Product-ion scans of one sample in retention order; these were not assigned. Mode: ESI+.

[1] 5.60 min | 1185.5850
945.4128 [100], 1006.4349 [87], 1065.4390 [81], 1181.5293 [80], 1005.4341 [79], 885.3869 [56], 946.4037 [48], 1125.4678 [48], 1182.5402 [47], 1067.4597 [44], 766.3529 [40], 461.2628 [39], 131.0847 [38], 886.3898 [37], 825.3654 [36], 1066.4618 [36], 645.3098 [34], 179.0842 [33], 229.1049 [32], 206.1114 [31], 563.3139 [30], 827.3770 [30], 244.1480 [29], 383.2405 [29], 565.3185 [29], 1126.4811 [29], 1128.4540 [29], 114.1014 [28]

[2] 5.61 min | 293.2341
151.1119 [100], 275.1972 [25], 177.1286 [19], 229.1937 [19], 277.2137 [16], 248.2126 [13], 105.0712 [13], 237.1531 [12], 165.1302 [11], 139.1122 [11], 193.1261 [11], 119.0860 [10], 159.1157 [10], 147.1156 [9], 249.2254 [9], 163.1147 [8], 276.2003 [8], 96.0511 [8], 247.2057 [8], 266.3004 [8], 137.0988 [7], 273.1869 [7], 275.1611 [7], 99.0795 [7], 209.1125 [7], 95.0890 [7], 160.0558 [7], 211.0125 [7]

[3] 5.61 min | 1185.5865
1065.4447 [100], 1005.4243 [57], 946.4118 [48], 1125.4686 [45], 885.3821 [44], 825.3742 [42], 945.4067 [41], 219.1201 [38], 1066.4606 [38], 383.2365 [36], 705.3170 [35], 443.2586 [33], 147.0794 [31], 195.1245 [31], 503.2737 [31], 706.3226 [29], 1181.5426 [29], 245.1336 [28], 271.1533 [28], 1006.4416 [26], 311.1856 [25], 1182.5684 [25], 765.3492 [25], 887.3868 [25], 105.0685 [24], 563.2962 [23], 1183.5509 [23], 505.2934 [23]

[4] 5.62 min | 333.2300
149.0598 [100], 105.0340 [21], 150.0636 [11], 279.2366 [6], 149.1336 [3]

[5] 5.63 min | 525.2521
199.1684 [100], 507.3520 [74], 253.1408 [69], 233.0813 [59], 424.8870 [57], 183.2222 [56], 217.1270 [52], 367.7048 [52], 409.1429 [52], 248.1344 [50], 365.2713 [50], 505.3615 [50], 358.0285 [48], 476.3715 [48], 149.0609 [46], 163.0785 [46], 222.1359 [46], 339.2057 [46], 251.1785 [44], 364.6802 [44], 117.0726 [43], 125.1006 [43], 236.0950 [43], 298.2241 [43], 340.1161 [43], 345.2671 [43], 347.1389 [43], 369.2115 [43]

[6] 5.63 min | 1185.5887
885.3839 [100], 1126.4625 [81], 945.4135 [80], 1005.4286 [76], 1181.5547 [68], 1065.4406 [63], 765.3478 [53], 503.2757 [51], 826.3694 [47], 1066.4524 [46], 117.0697 [45], 947.4120 [45], 1182.5599 [45], 259.1529 [44], 321.1726 [44], 1180.5493 [42], 157.1041 [41], 195.1124 [41], 563.3027 [41], 706.3328 [41], 767.3506 [41], 182.1055 [40], 886.3904 [40], 1006.4332 [40], 645.3042 [39], 1007.4332 [39], 209.1347 [38], 303.1748 [38]

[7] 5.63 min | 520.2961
163.0764 [100], 117.0914 [55], 105.0324 [54], 164.0785 [28], 207.0606 [28], 184.0734 [22], 507.4964 [18], 369.1328 [17], 125.0033 [16], 221.1196 [15], 185.0736 [15], 265.1161 [15], 349.1942 [14], 502.3311 [14], 104.1027 [12], 137.1012 [12], 507.5512 [12], 501.3246 [11], 106.0377 [11], 472.5320 [11], 261.1749 [10], 274.1441 [10], 105.1093 [10], 226.0317 [10], 323.1292 [10], 118.0907 [9], 121.0227 [9], 236.0095 [9]

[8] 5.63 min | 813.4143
453.2319 [100], 129.0688 [62], 211.1483 [59], 95.0832 [54], 251.1826 [52], 143.0858 [47], 181.0997 [47], 169.0998 [38], 139.0472 [37], 209.1353 [37], 125.0982 [36], 109.0593 [35], 499.2853 [33], 611.3523 [33], 763.7891 [33], 811.5067 [32], 105.0719 [31], 238.0972 [31], 372.2326 [31], 624.6525 [31], 811.3311 [31], 179.1061 [30], 193.0984 [30], 197.0620 [30], 484.2380 [30], 798.6798 [30], 119.0557 [28], 194.1075 [28]

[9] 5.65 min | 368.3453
366.1415 [100], 307.2629 [88], 365.1250 [32], 106.0872 [29], 308.2717 [23], 105.0685 [20], 309.2073 [16], 197.0775 [13], 295.2240 [13], 238.0910 [13], 309.3103 [13], 316.1789 [13], 109.1030 [12], 135.1203 [12], 152.0394 [12], 179.1385 [12], 207.1660 [12], 348.2103 [12], 207.0973 [12], 351.2538 [12], 115.0144 [11], 269.2513 [11], 327.1720 [11], 343.1351 [11], 350.2352 [11], 201.1635 [11], 335.2152 [11], 123.1161 [10]

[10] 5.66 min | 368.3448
366.1375 [100], 307.2638 [37], 106.0859 [20], 308.2622 [9], 365.1344 [8], 135.1157 [8], 207.1413 [7], 88.0771 [7], 179.1464 [6], 251.1753 [6], 278.1682 [6], 186.1185 [6], 343.2234 [6], 292.1642 [6], 345.1858 [6], 353.1920 [6], 223.1267 [6], 107.0855 [5], 335.1424 [5], 358.6984 [5], 202.1205 [5], 219.1266 [5], 253.1485 [5], 307.1341 [5], 366.3298 [5], 96.0881 [5], 320.6881 [5], 362.7122 [5]

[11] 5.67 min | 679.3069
365.1361 [100], 337.1054 [41], 366.1395 [24], 351.1198 [19], 338.1102 [9], 352.1250 [9], 367.1398 [7], 644.4362 [4], 111.0798 [4], 227.1328 [4], 677.3660 [3], 105.0379 [3], 198.0987 [3], 335.1497 [3], 371.2182 [3], 676.3905 [3]

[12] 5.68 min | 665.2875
351.1224 [100], 337.1020 [38], 352.1221 [27], 338.1053 [19], 133.0988 [17], 365.1356 [11], 663.4399 [9], 663.3621 [8], 629.4256 [8], 353.1229 [8], 269.1633 [7], 297.1607 [7], 347.1612 [7], 160.1263 [7], 250.1900 [7], 339.1339 [7], 373.1462 [7], 417.1321 [7], 579.7544 [7], 652.4592 [7], 185.1380 [6], 241.1039 [6], 315.1898 [6], 577.7885 [6], 322.2032 [6], 319.1662 [6], 379.0725 [6], 267.1600 [6]

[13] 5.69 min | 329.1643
149.0594 [100], 163.0770 [26], 119.0487 [24], 105.0354 [21], 164.0801 [14], 293.2159 [8], 150.0628 [7], 111.0806 [5], 109.1020 [5], 295.2320 [5], 118.9343 [5], 137.1361 [5], 91.0556 [5], 99.0437 [5], 114.9163 [5], 153.1618 [5], 155.1118 [5], 311.2349 [5], 151.0873 [4], 157.0891 [4], 107.0444 [4], 179.1491 [4], 248.2065 [4], 273.0655 [4], 287.1463 [4], 296.2908 [4], 297.3047 [4], 313.1776 [4]

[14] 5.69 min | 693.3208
365.1374 [100], 351.1202 [62], 352.1222 [16], 353.1285 [15], 366.1401 [14], 691.4499 [13], 351.2108 [13], 337.1181 [10], 241.0823 [9], 271.1600 [9], 259.1561 [9], 501.1218 [9], 651.9869 [8], 690.6123 [8], 251.1596 [8], 337.2167 [8], 352.1877 [8], 354.1418 [8], 354.1979 [8], 467.2869 [8], 141.1109 [7], 203.8570 [7], 219.1031 [7], 452.2219 [7], 537.3459 [7], 667.3622 [7], 147.1181 [7], 368.1545 [7]

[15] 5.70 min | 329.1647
149.0600 [100], 163.0747 [68], 119.0481 [66], 105.0334 [32], 120.0515 [21], 150.0611 [13], 91.0553 [10], 312.1475 [6], 317.9100 [6], 231.1085 [6], 317.1731 [6], 95.0464 [5], 158.0725 [5], 274.1737 [5], 150.9871 [5], 233.2261 [5], 109.1026 [5], 148.8474 [5], 151.1093 [5], 163.0403 [5], 294.2103 [5], 183.1092 [5], 137.1291 [4], 159.0388 [4], 297.2464 [4], 305.1721 [4], 327.2872 [4], 90.9494 [4]

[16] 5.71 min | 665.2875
351.1204 [100], 337.1050 [55], 352.1227 [31], 338.1075 [26], 353.1244 [14], 663.4171 [9], 337.2422 [7], 303.1506 [5], 223.1327 [5], 647.4133 [5], 339.1083 [5], 663.3302 [4], 188.0602 [4], 425.2109 [4], 575.7067 [4], 662.8859 [4], 107.0526 [4], 236.1439 [4], 283.0240 [4], 402.1992 [4], 436.7261 [4], 528.3370 [4], 596.7568 [4], 109.1007 [3], 163.0719 [3], 217.1446 [3], 281.1340 [3], 281.1940 [3]

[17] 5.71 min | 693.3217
365.1367 [100], 351.1207 [64], 366.1394 [22], 272.2316 [19], 352.1249 [17], 151.0741 [12], 243.1023 [11], 291.1981 [11], 690.4221 [10], 586.3024 [9], 294.2026 [7], 661.4125 [7], 442.2362 [7], 601.4382 [7], 147.1214 [7], 446.2003 [7], 367.0989 [7], 110.1041 [6], 163.0707 [6], 197.1290 [6], 199.1046 [6], 249.1408 [6], 333.6990 [6], 337.0989 [6], 377.2669 [6], 383.2101 [6], 457.3181 [6], 521.2138 [6]

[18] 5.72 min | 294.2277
219.1715 [100], 137.0965 [75], 112.0359 [67], 145.0683 [57], 149.1313 [55], 159.8271 [51], 277.2152 [51], 276.2120 [49], 134.1077 [47], 171.1403 [47], 195.1826 [47], 279.2304 [47], 172.1301 [45], 247.2064 [43], 261.2150 [43], 109.0635 [41], 136.9988 [41], 149.0973 [41], 179.0081 [41], 151.1153 [39], 241.1842 [39], 267.2065 [39], 135.1134 [37], 177.1297 [37], 223.1327 [37], 223.1696 [37], 292.1870 [35], 181.1567 [33]

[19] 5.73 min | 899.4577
277.1938 [100], 337.2158 [68], 479.2407 [47], 179.0853 [45], 106.0757 [44], 195.1148 [43], 625.2758 [43], 135.1134 [42], 895.4446 [39], 143.0836 [38], 338.2159 [38], 539.2660 [37], 818.3908 [36], 95.0871 [35], 359.1897 [35], 659.3037 [35], 117.0690 [34], 185.1318 [34], 316.1919 [34], 171.1129 [33], 141.0692 [32], 193.1011 [32], 600.2996 [32], 819.3824 [31], 119.0888 [29], 157.0219 [29], 396.1377 [29], 624.2688 [29]

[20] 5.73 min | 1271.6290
1091.4674 [100], 1151.4926 [97], 1092.4536 [95], 1211.5059 [87], 1152.4929 [78], 1267.5674 [78], 529.2928 [50], 971.4203 [47], 1268.5735 [47], 1153.4886 [46], 1212.5319 [41], 219.1134 [40], 370.2101 [40], 207.1182 [39], 649.3334 [39], 1031.4423 [39], 851.3825 [38], 103.0566 [37], 1212.5037 [36], 1213.5149 [36], 275.1392 [35], 1269.5646 [35], 470.2655 [34], 409.2473 [33], 589.3204 [33], 650.3373 [33], 791.3610 [33], 912.4078 [32]

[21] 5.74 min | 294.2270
265.2148 [100], 205.1279 [88], 109.0651 [79], 91.0575 [77], 151.1191 [77], 170.1508 [74], 281.0641 [74], 114.1038 [71], 259.2362 [71], 165.1277 [68], 273.0721 [68], 106.0736 [65], 107.0711 [65], 128.1442 [65], 135.1180 [65], 139.1082 [65], 177.1298 [65], 195.1388 [65], 202.9213 [65], 279.1972 [65], 113.0972 [62], 135.0764 [62], 209.1108 [62], 224.1615 [62], 264.1991 [62], 117.0726 [59], 133.0667 [59], 183.0985 [59]

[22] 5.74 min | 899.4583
117.0716 [100], 539.2635 [98], 337.2166 [88], 143.0837 [86], 599.2846 [86], 197.1352 [83], 896.4881 [74], 131.0884 [72], 479.2320 [71], 223.1416 [69], 105.0706 [67], 145.1010 [67], 897.4034 [67], 121.1004 [65], 141.0652 [65], 195.1132 [64], 819.3969 [60], 398.2497 [59], 659.3587 [57], 338.2150 [55], 895.4299 [55], 113.0632 [53], 118.0750 [53], 183.1281 [53], 316.1846 [53], 167.0833 [50], 420.2347 [50], 119.0839 [48]

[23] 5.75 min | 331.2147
149.0600 [100], 105.0340 [24], 150.0658 [7], 313.2888 [5], 303.1265 [4], 303.1541 [4], 314.2914 [4], 295.2070 [4], 222.0678 [4], 149.0099 [4], 294.2137 [4], 151.0678 [3], 107.0814 [3], 120.9090 [3], 274.1475 [3], 293.1984 [3], 307.6745 [3], 230.2027 [3], 313.1460 [3]

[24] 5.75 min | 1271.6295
971.4091 [100], 1212.5106 [87], 1091.4647 [67], 1151.4927 [65], 1152.4850 [65], 1031.4542 [60], 1153.4944 [52], 1211.5107 [49], 912.4063 [41], 1092.4597 [40], 1267.5642 [38], 205.1065 [33], 181.1027 [33], 469.2746 [30], 851.3846 [30], 1093.4705 [30], 105.0720 [29], 295.1557 [28], 1268.5780 [28], 245.1355 [27], 649.3370 [27], 1033.4602 [27], 589.3317 [26], 296.2976 [25], 195.1125 [24], 427.2633 [24], 278.1584 [23], 671.3317 [23]

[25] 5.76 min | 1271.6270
1211.5134 [100], 1091.4823 [96], 1151.4858 [65], 1031.4452 [61], 1212.5164 [61], 911.4070 [59], 1267.5703 [56], 222.1360 [49], 1152.4919 [42], 972.4319 [40], 157.1041 [39], 469.2674 [39], 971.4236 [39], 117.0668 [38], 851.3762 [37], 1092.4880 [37], 131.0834 [36], 589.3307 [34], 1268.5885 [33], 1213.5154 [32], 251.1470 [31], 409.2502 [31], 1153.4963 [31], 769.3853 [28], 226.1484 [27], 542.0618 [26], 1032.4551 [26], 1266.5873 [26]

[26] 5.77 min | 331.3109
149.0594 [100], 105.0342 [20], 150.0613 [10], 203.1168 [4], 209.0993 [4], 106.0736 [3], 124.9984 [3], 134.0593 [3], 151.0619 [3], 294.2308 [3], 125.0984 [3], 194.1147 [3]

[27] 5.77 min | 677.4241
365.1371 [100], 337.1047 [33], 366.1396 [17], 338.1059 [6], 657.4317 [5], 333.2026 [5], 675.3994 [5], 343.1536 [5], 521.3364 [4], 331.1978 [4], 118.0880 [4], 319.1023 [4], 367.1366 [4], 240.1786 [3], 335.2398 [3], 494.1630 [3], 626.6518 [3], 111.0826 [3], 145.1042 [3], 281.1107 [3], 337.2393 [3], 339.1289 [3], 365.0600 [3], 433.2175 [3], 483.3082 [3], 105.0726 [3], 212.1781 [3], 304.9951 [3]

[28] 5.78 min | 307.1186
291.1955 [100], 163.0755 [48], 153.0927 [27], 263.2008 [21], 245.1916 [21], 292.1955 [17], 165.0924 [17], 193.1184 [10], 289.1769 [7], 178.1314 [7], 107.0844 [7], 109.1019 [7], 171.1035 [6], 151.1086 [6], 179.1091 [6], 247.2053 [6], 259.0890 [6], 273.1857 [6], 164.0762 [5], 291.1594 [5], 175.1087 [5], 180.1165 [5], 110.1042 [5], 97.1024 [5], 225.0555 [5], 110.0666 [4], 123.0411 [4], 108.0197 [4]

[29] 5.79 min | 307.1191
163.0758 [100], 291.1954 [69], 105.0326 [22], 153.0903 [12], 263.2012 [10], 179.1067 [10], 245.1902 [10], 165.0906 [8], 171.1007 [8], 292.1991 [7], 191.1023 [6], 289.1732 [5], 177.1264 [5], 109.1021 [5], 135.0800 [4], 264.2032 [4], 164.0780 [4], 305.2370 [4], 193.1243 [4], 165.1312 [4], 219.1370 [4], 255.1728 [4], 273.1855 [4], 106.0355 [3], 95.0135 [3], 109.0288 [3]

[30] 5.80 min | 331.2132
149.0595 [100], 105.0327 [31], 150.0656 [14], 289.1496 [7], 106.0381 [6], 184.0521 [5], 196.1059 [4], 263.2273 [4], 272.2448 [4], 161.1368 [4], 189.1087 [4], 249.1471 [3], 289.1818 [3], 223.1684 [3], 277.2109 [3], 95.0503 [3], 138.9371 [3], 163.0758 [3], 209.1285 [3], 233.0895 [3], 153.0905 [3], 170.0937 [3], 178.1633 [3], 201.1140 [3], 203.1253 [3], 235.1307 [3], 257.1788 [3], 279.1906 [3]

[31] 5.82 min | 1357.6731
1237.5186 [100], 1297.5502 [75], 1238.5299 [69], 1177.5028 [63], 1117.4938 [62], 1298.5436 [54], 1179.4967 [46], 1057.4685 [42], 1178.4971 [42], 1118.4723 [41], 1353.6029 [39], 1355.5883 [32], 259.1400 [29], 997.4329 [27], 1059.4735 [27], 757.3650 [24], 1354.6176 [24], 291.1727 [24], 676.3640 [22], 107.0525 [21], 297.1571 [21], 735.4166 [21], 119.0838 [20], 1239.7100 [20], 697.3369 [19], 91.0511 [18], 178.0809 [18], 651.2963 [18]

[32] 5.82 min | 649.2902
337.1066 [100], 338.1061 [14], 365.1374 [14], 311.1927 [5], 366.1403 [5], 184.0721 [4], 491.3085 [4], 133.1002 [4], 281.1839 [4], 315.1297 [4], 150.0869 [3], 472.2422 [3], 254.1458 [3], 181.0835 [3], 183.1007 [3], 216.9482 [3], 328.1796 [3], 135.0787 [3], 201.1352 [3], 330.1744 [3], 336.0018 [3], 398.7217 [3], 500.8189 [3], 576.3745 [3], 588.3820 [3], 634.3895 [3]

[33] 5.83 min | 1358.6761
1297.5446 [100], 1237.5116 [95], 1238.5316 [92], 1298.5437 [58], 1177.4972 [49], 1178.5072 [47], 615.3303 [43], 1118.5042 [33], 1179.5156 [32], 1299.5688 [32], 1354.6313 [27], 1117.4756 [26], 1239.5237 [26], 555.3093 [24], 1356.5557 [21], 1117.4878 [20], 495.2887 [19], 435.2648 [18], 478.2888 [18], 997.4415 [16], 204.0813 [16], 877.4055 [15], 221.1355 [14], 237.1654 [14], 757.3610 [14], 173.0991 [14], 207.1165 [14], 283.1516 [14]

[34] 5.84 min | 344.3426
163.0751 [100], 105.0344 [42], 283.2610 [21], 106.0393 [14], 164.0754 [8], 284.2673 [6], 223.1267 [5], 263.2046 [5], 173.1253 [4], 177.1086 [4], 209.0935 [4], 167.0760 [4], 219.1296 [4], 261.1796 [4], 279.2005 [4], 329.2034 [4], 106.0881 [4], 203.0732 [4], 211.0646 [4], 285.1082 [4], 88.0752 [3], 177.1640 [3], 289.1374 [3], 215.0549 [3], 342.3592 [3]

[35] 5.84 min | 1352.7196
1297.5555 [100], 675.3436 [78], 1298.5386 [63], 1177.5094 [56], 1237.5201 [49], 386.2245 [40], 495.2882 [38], 615.3309 [37], 937.4255 [35], 155.0853 [33], 143.0875 [31], 219.1161 [31], 223.1149 [28], 377.2272 [27], 513.2987 [27], 209.1280 [26], 1117.4679 [26], 291.1762 [25], 1238.5300 [25], 269.1552 [25], 299.1724 [24], 555.3013 [24], 1178.5149 [24], 221.1321 [23], 181.1050 [22], 537.2759 [22], 873.7761 [22], 280.1448 [21]

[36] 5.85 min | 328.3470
310.3106 [100], 311.3151 [23], 280.3046 [12], 149.0599 [7], 265.2505 [7], 285.2794 [6], 293.2802 [5], 314.1673 [5], 225.1331 [5], 105.0341 [4], 147.1189 [4], 309.2285 [4], 171.1092 [4], 239.2329 [4], 311.2000 [4], 207.1147 [4], 226.2532 [4], 224.1140 [4], 275.2185 [4], 203.1198 [4], 303.2893 [4], 306.1595 [4], 133.0599 [3], 163.1470 [3], 166.1548 [3], 255.2122 [3], 281.2976 [3], 292.3015 [3]

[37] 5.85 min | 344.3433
163.0755 [100], 105.0342 [54], 164.0769 [25], 283.2644 [20], 106.0375 [10], 165.0802 [7], 341.3625 [6], 143.0971 [5], 315.6703 [5], 149.0950 [5], 106.0862 [5], 165.0061 [4], 201.1287 [4], 213.0770 [4], 261.0835 [4], 315.0030 [4], 88.0753 [4], 133.0783 [4], 284.2620 [4], 324.1800 [4], 169.0504 [4], 178.0970 [4], 193.0940 [4], 260.0148 [4], 303.1924 [4], 327.1988 [4], 328.1762 [4], 335.7508 [4]

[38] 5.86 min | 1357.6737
1237.5396 [100], 1297.5482 [60], 1298.5414 [50], 1177.5012 [39], 1238.5251 [36], 1057.4640 [33], 1178.5217 [28], 997.4464 [28], 1299.5652 [27], 1353.6215 [27], 1117.4983 [24], 1239.5466 [24], 1299.6516 [23], 1354.6136 [22], 435.2674 [22], 257.1512 [21], 1117.4518 [21], 231.1178 [20], 1060.4438 [20], 329.2061 [18], 1355.6125 [18], 1119.4805 [17], 1168.6228 [17], 207.1106 [17], 167.0856 [15], 183.1135 [15], 261.1299 [15], 1300.5513 [15]

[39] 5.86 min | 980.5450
903.4254 [100], 131.0894 [56], 805.3592 [54], 363.2350 [48], 904.4334 [42], 145.1007 [39], 329.2109 [38], 143.0877 [36], 204.0957 [36], 157.1007 [35], 95.0860 [35], 197.1360 [35], 141.0696 [34], 865.4014 [34], 249.1627 [33], 483.2755 [33], 604.3171 [33], 167.0833 [31], 821.8950 [31], 565.2742 [29], 685.3118 [29], 105.0707 [27], 137.0547 [27], 169.0996 [27], 479.2811 [27], 543.2913 [27], 563.3378 [27], 669.3997 [27]

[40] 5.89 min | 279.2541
223.1696 [100], 137.1337 [89], 123.1159 [82], 109.1005 [82], 209.1538 [72], 95.0849 [68], 195.1367 [68], 121.1012 [63], 173.1334 [63], 135.1154 [54], 261.2193 [53], 187.1483 [49], 137.0919 [37], 237.1784 [36], 131.0860 [33], 151.1471 [33], 163.1497 [33], 159.1191 [32], 179.1437 [32], 210.1537 [32], 138.1354 [31], 262.2242 [31], 163.1111 [29], 119.0853 [27], 150.1371 [27], 181.1229 [27], 243.2100 [27], 219.2090 [26]

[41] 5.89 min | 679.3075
337.1051 [100], 365.1369 [65], 338.1095 [26], 366.1409 [21], 339.1110 [7], 335.1856 [6], 317.1843 [4], 365.1897 [3], 337.2026 [3], 677.3350 [3]

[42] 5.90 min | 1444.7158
1383.5748 [100], 1384.5811 [84], 1324.5614 [38], 1323.5594 [36], 1263.5326 [33], 1325.5724 [31], 701.3749 [26], 1144.5077 [25], 1264.5529 [24], 1386.5940 [23], 1441.6383 [23], 197.1316 [20], 276.1094 [19], 247.1597 [18], 1385.6013 [18], 1439.6641 [18], 1203.4948 [18], 183.1199 [17], 252.2192 [17], 263.1432 [17], 1265.5206 [17], 246.1433 [16], 381.1810 [16], 445.2454 [16], 642.3560 [16], 1143.4829 [16], 1208.4846 [16], 209.1268 [16]

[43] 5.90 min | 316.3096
149.0594 [100], 106.0860 [92], 105.0337 [54], 255.2332 [24], 298.2676 [13], 150.0633 [13], 314.2726 [12], 256.2408 [12], 107.0902 [10], 149.0001 [8], 279.2310 [7], 203.9846 [7], 209.0704 [6], 123.1138 [6], 168.0771 [6], 111.1168 [6], 192.1418 [6], 241.1006 [6], 263.1980 [6], 129.0721 [5], 153.0904 [5], 160.9853 [5], 239.1658 [5], 120.0883 [5], 160.1162 [5], 185.0782 [5], 263.2399 [5], 314.3279 [5]

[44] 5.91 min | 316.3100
149.0592 [100], 106.0860 [98], 105.0335 [46], 255.2328 [44], 167.0682 [17], 256.2367 [16], 279.2303 [11], 314.3410 [11], 150.0627 [11], 107.0904 [9], 296.0888 [8], 314.2832 [7], 110.0686 [7], 298.2760 [7], 187.1452 [7], 106.0351 [7], 111.1182 [7], 142.0812 [7], 299.2771 [7], 253.2212 [6], 151.0607 [5], 127.0584 [5], 314.1669 [5]

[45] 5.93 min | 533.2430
362.1279 [100], 503.1382 [24], 105.0337 [13], 163.0750 [10], 363.1293 [8], 504.1396 [7], 364.1219 [4], 399.1147 [3]

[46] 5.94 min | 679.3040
337.1052 [100], 365.1363 [74], 338.1071 [21], 366.1400 [17], 339.1105 [8], 367.1418 [3]

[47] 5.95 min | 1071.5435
711.3304 [100], 891.3992 [85], 771.3516 [82], 157.0998 [67], 105.0729 [58], 329.2284 [58], 591.3007 [58], 389.2448 [57], 990.4589 [57], 249.1604 [56], 325.1852 [53], 1069.5164 [53], 1066.4915 [51], 133.1012 [48], 181.0997 [47], 449.2744 [47], 159.1141 [43], 651.3056 [43], 251.1815 [42], 155.0841 [41], 531.2731 [40], 831.3606 [40], 1067.5028 [40], 951.4099 [39], 509.2986 [38], 137.0966 [35], 143.0862 [35], 211.1417 [34]

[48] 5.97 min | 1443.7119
1384.5983 [100], 1383.5779 [67], 1323.5680 [50], 1263.5496 [39], 1324.5663 [39], 1385.5936 [36], 1439.6726 [35], 1440.6411 [27], 1203.5100 [27], 1441.6475 [25], 582.3348 [24], 1264.5405 [24], 1441.6000 [23], 701.3578 [21], 117.0748 [20], 247.1459 [20], 329.1910 [20], 1143.4791 [20], 255.1242 [20], 295.1763 [19], 194.1812 [18], 387.2021 [18], 522.2848 [18], 527.2729 [18], 724.0122 [18], 878.8498 [18], 1085.4443 [18], 1204.5092 [18]

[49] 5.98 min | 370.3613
353.2736 [100], 309.2791 [95], 163.0788 [65], 310.2826 [56], 106.0857 [48], 135.1111 [41], 368.1433 [39], 279.2316 [36], 171.0987 [34], 345.1897 [33], 106.0520 [32], 251.2344 [32], 278.2015 [31], 150.9847 [29], 201.1523 [29], 149.1364 [28], 157.1016 [28], 243.1644 [28], 257.1405 [28], 292.1236 [28], 324.2837 [28], 93.0681 [27], 124.0865 [27], 141.0873 [27], 141.1228 [27], 152.9774 [27], 218.1977 [27], 307.9920 [27]

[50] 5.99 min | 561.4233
291.1950 [100], 553.3817 [73], 133.0885 [67], 555.3364 [67], 556.3565 [56], 234.1988 [55], 552.8632 [55], 407.2106 [51], 495.2584 [51], 461.3236 [48], 525.3331 [44], 276.1394 [38], 384.3101 [38], 233.0774 [34], 294.6812 [34], 402.2153 [34], 447.2762 [34], 497.3009 [34], 541.8676 [34], 317.1732 [33], 441.2627 [33], 524.3613 [33], 545.3793 [33], 107.0855 [31], 183.0985 [31], 309.1690 [31], 345.1638 [31], 533.8216 [31]

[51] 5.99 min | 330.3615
149.0604 [100], 105.0338 [37], 312.3228 [24], 150.0614 [13], 102.0540 [12], 291.1967 [11], 119.0905 [10], 313.3335 [10], 215.9072 [7], 323.0603 [7], 123.1139 [6], 293.2223 [6], 236.1043 [6], 280.2381 [6], 257.1437 [6], 120.0601 [6], 125.0918 [6], 133.0874 [6], 151.1558 [6], 269.2371 [6], 315.1511 [6], 127.1100 [5], 193.1215 [5], 148.1074 [5], 204.0927 [5], 314.3504 [5], 136.1183 [5], 190.0888 [5]

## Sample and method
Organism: Homo sapiens
MS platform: maXis
Study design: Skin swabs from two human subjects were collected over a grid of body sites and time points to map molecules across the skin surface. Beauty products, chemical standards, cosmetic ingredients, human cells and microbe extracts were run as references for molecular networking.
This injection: material: skin swab
Dataset: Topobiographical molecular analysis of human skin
